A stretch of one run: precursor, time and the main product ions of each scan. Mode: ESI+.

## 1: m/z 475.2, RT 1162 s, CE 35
m/z|Rel. Int.
191.3|9
227.2|100
229.1|12
247.2|49
344.1|52
395.1|13
421.3|15
439.0|16
456.4|24
457.2|54

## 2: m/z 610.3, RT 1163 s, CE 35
m/z|Rel. Int.
195.1|16
365.4|10
368.3|10
396.6|10
397.3|100
398.3|26
436.2|15
448.3|100
449.4|32
577.3|27

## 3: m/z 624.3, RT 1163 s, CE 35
m/z|Rel. Int.
195.3|6
209.3|12
324.2|6
381.2|7
395.3|18
411.2|6
413.3|47
593.2|18
607.3|100
608.4|11

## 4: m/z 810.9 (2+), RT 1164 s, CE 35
m/z|Rel. Int.
666.2|31
679.9|60
680.6|60
722.7|31
736.3|100
737.0|64
737.6|34
788.2|18
1164.6|38
1165.6|22

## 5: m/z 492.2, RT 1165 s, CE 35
m/z|Rel. Int.
191.1|10
209.2|15
227.1|100
228.2|6
395.1|8
421.2|17
439.0|24
456.9|41
458.0|3
474.9|8

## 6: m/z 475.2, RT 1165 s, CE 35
m/z|Rel. Int.
191.2|12
209.2|8
227.2|100
247.2|16
344.1|23
395.1|9
421.2|21
439.2|21
456.0|11
457.1|57

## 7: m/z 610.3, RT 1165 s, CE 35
m/z|Rel. Int.
195.2|19
365.3|13
368.2|10
397.2|100
398.3|26
436.2|17
448.2|99
449.3|25
577.3|29
578.3|8

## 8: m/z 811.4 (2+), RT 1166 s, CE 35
m/z|Rel. Int.
666.1|12
680.1|56
681.1|15
722.7|21
736.6|100
737.6|21
787.9|13
788.6|10
1164.5|16
1165.5|13

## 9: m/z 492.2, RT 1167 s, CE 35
m/z|Rel. Int.
191.2|13
209.2|14
227.1|100
228.2|7
395.1|9
421.1|18
439.1|22
456.9|43
457.9|4
474.8|7

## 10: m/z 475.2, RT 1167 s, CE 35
m/z|Rel. Int.
191.3|10
207.2|24
208.2|13
227.2|100
247.1|14
327.1|12
421.2|18
438.8|22
456.1|17
457.0|63

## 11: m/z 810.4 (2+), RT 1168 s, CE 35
m/z|Rel. Int.
679.8|38
680.6|31
722.5|13
736.5|100
737.6|14
788.1|13
793.3|10
1065.5|9
1164.6|20
1165.7|18

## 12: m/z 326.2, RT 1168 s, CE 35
m/z|Rel. Int.
162.9|5
268.2|32
269.2|10
308.9|100
309.9|4

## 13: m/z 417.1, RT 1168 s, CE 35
m/z|Rel. Int.
255.2|100
256.2|13

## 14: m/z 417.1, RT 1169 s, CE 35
m/z|Rel. Int.
255.2|100
256.1|13

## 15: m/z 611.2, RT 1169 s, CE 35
m/z|Rel. Int.
195.1|7
287.1|100
365.2|6
368.3|5
397.3|42
398.3|12
436.2|5
448.3|43
449.2|30
577.3|10

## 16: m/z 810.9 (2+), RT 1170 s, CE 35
m/z|Rel. Int.
666.2|15
680.1|56
681.0|12
723.1|16
736.6|100
737.6|22
787.9|12
788.7|13
1164.6|19
1165.5|12

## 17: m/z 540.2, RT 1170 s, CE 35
m/z|Rel. Int.
181.2|9
209.1|94
312.2|8
330.1|13
369.3|14
383.2|19
387.2|100
388.3|10
401.1|17
419.1|92

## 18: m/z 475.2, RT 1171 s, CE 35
m/z|Rel. Int.
191.1|17
207.1|53
208.2|40
227.1|48
383.2|24
438.7|20
439.3|25
455.2|16
456.0|36
457.1|100

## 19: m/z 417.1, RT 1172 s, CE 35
m/z|Rel. Int.
255.1|100
256.2|13

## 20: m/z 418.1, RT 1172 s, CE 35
m/z|Rel. Int.
255.2|100
256.1|15

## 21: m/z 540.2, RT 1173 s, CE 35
m/z|Rel. Int.
209.1|97
262.2|18
369.3|19
383.2|22
387.2|98
388.3|17
401.2|15
419.1|100
521.2|21
523.1|21

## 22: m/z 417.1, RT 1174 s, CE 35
m/z|Rel. Int.
255.1|100
256.2|11

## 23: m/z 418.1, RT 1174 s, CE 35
m/z|Rel. Int.
255.1|100
256.1|16

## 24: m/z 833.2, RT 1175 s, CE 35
m/z|Rel. Int.
255.3|89
417.1|100
540.3|5
631.0|6
696.2|5
785.8|3
802.5|5
803.2|3
808.6|3
810.4|5

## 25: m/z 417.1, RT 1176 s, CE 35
m/z|Rel. Int.
255.2|100
256.2|12

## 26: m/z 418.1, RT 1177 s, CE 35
m/z|Rel. Int.
255.1|100
256.1|15

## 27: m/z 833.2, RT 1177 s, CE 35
m/z|Rel. Int.
255.1|94
417.2|100
436.4|15
491.2|9
537.1|12
696.6|12
776.2|11
802.5|50
809.0|18
810.2|24

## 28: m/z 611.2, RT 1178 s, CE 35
m/z|Rel. Int.
195.1|5
287.2|100
365.2|4
368.3|4
397.3|30
398.3|8
436.2|4
448.4|36
449.2|18
577.3|8

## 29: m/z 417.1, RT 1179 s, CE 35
m/z|Rel. Int.
255.1|100
256.2|11

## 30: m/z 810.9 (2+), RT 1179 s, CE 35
m/z|Rel. Int.
679.8|53
680.6|42
722.4|15
723.2|16
736.4|100
737.2|81
788.1|20
1065.5|15
1164.6|27
1165.6|15

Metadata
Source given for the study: Glycine max
Mass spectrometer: LTQ-FT (Thermo Fisher Scientific)
Run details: organism: Glycine max; cultivar: Kamogawashichiri; tissue: green seed
Data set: Comparison of seed metabolites among soybean varieties
